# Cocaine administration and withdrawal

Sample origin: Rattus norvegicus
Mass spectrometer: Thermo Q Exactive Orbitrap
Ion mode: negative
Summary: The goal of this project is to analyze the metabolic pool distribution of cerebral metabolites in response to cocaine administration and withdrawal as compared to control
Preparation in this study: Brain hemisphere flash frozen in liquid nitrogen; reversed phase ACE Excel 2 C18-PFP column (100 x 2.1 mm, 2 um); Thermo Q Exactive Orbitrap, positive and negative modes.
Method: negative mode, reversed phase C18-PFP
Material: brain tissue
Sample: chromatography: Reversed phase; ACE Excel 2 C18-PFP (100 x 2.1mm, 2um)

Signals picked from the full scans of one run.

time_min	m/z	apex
1.72	400.1	3.6e4
1.72	410.2	2.4e4
1.72	288.1	2.3e4
1.72	877.2	5.6e3
1.73	362.2	3.5e4
1.73	469.3	6.4e3
1.74	383.1	2.0e4
1.75	535.0	3.9e4
1.75	208.1	3.2e4
1.75	684.0	1.5e4
1.75	557.2	1.1e4
1.75	365.1	9.1e3
1.75	548.0	6.2e3
1.75	307.1	5.7e3
1.75	694.0	7.1e3
1.75	547.1	7.1e3
1.75	220.1	6.3e3
1.76	426.2	4.2e4
1.76	313.1	3.8e4
1.76	560.1	1.8e4
1.76	499.3	9.4e3
1.77	661.3	1.3e4
1.77	352.1	6.4e3
1.77	200.2	6.4e3
1.77	637.1	5.7e3
1.78	662.0	3.4e4
1.78	190.0	1.8e4
1.78	130.1	1.6e4
1.78	458.3	1.3e4
1.78	684.3	1.2e4
1.78	467.0	8.6e3
1.78	202.1	3.4e4
1.78	899.9	2.7e4
1.78	607.3	2.2e4
1.78	977.0	2.0e4
1.78	609.3	1.6e4
1.78	522.2	1.2e4
1.78	390.2	1.1e4
1.78	593.3	1.0e4
1.78	923.2	5.7e3
1.79	600.2	5.9e3
1.80	395.1	3.9e4
1.80	281.1	3.8e4
1.82	652.9	8.7e3
1.82	428.2	7.8e3
1.82	276.1	6.8e3
1.82	153.1	8.2e3
1.83	240.1	1.5e4
1.83	443.2	1.3e4
1.84	341.0	2.0e4
1.84	436.2	1.5e4
1.84	386.2	7.6e3
1.85	759.7	1.0e4
1.85	758.8	1.0e4
1.85	270.1	9.7e3
1.85	304.2	6.7e3
1.86	352.1	3.5e4
1.86	374.1	7.8e3
1.86	272.0	3.5e4
1.86	319.0	7.9e3
1.86	175.3	6.3e3
1.86	381.3	5.7e3
1.87	356.0	2.1e4
1.87	284.7	1.8e4
1.87	355.3	6.6e3
1.88	650.5	2.7e4
1.88	241.0	2.0e4
1.88	521.2	1.1e4
1.88	125.1	9.9e3
1.88	488.2	6.7e3
1.88	648.2	6.0e3
1.89	414.2	2.8e4
1.89	331.2	1.6e4
1.89	491.2	1.2e4
1.89	332.2	1.0e4
1.89	529.3	1.0e4
1.89	724.5	7.7e3
1.89	296.2	7.5e3
1.89	735.4	7.3e3
1.89	337.2	7.2e3
1.89	775.7	6.7e3
1.89	688.4	5.6e3
1.89	239.1	5.6e3
1.89	345.1	3.7e4
1.89	218.1	2.9e4
1.89	540.4	2.4e4
1.89	215.2	2.1e4
1.89	385.2	1.6e4
1.89	344.3	1.3e4
1.89	367.3	1.2e4
1.89	596.3	1.1e4
1.89	775.2	1.0e4
1.89	358.2	9.8e3
1.89	560.2	8.6e3
1.89	231.2	7.9e3
1.89	490.4	7.8e3
1.89	154.1	7.6e3
1.89	387.3	7.4e3
1.89	318.2	7.4e3
1.89	292.1	6.6e3
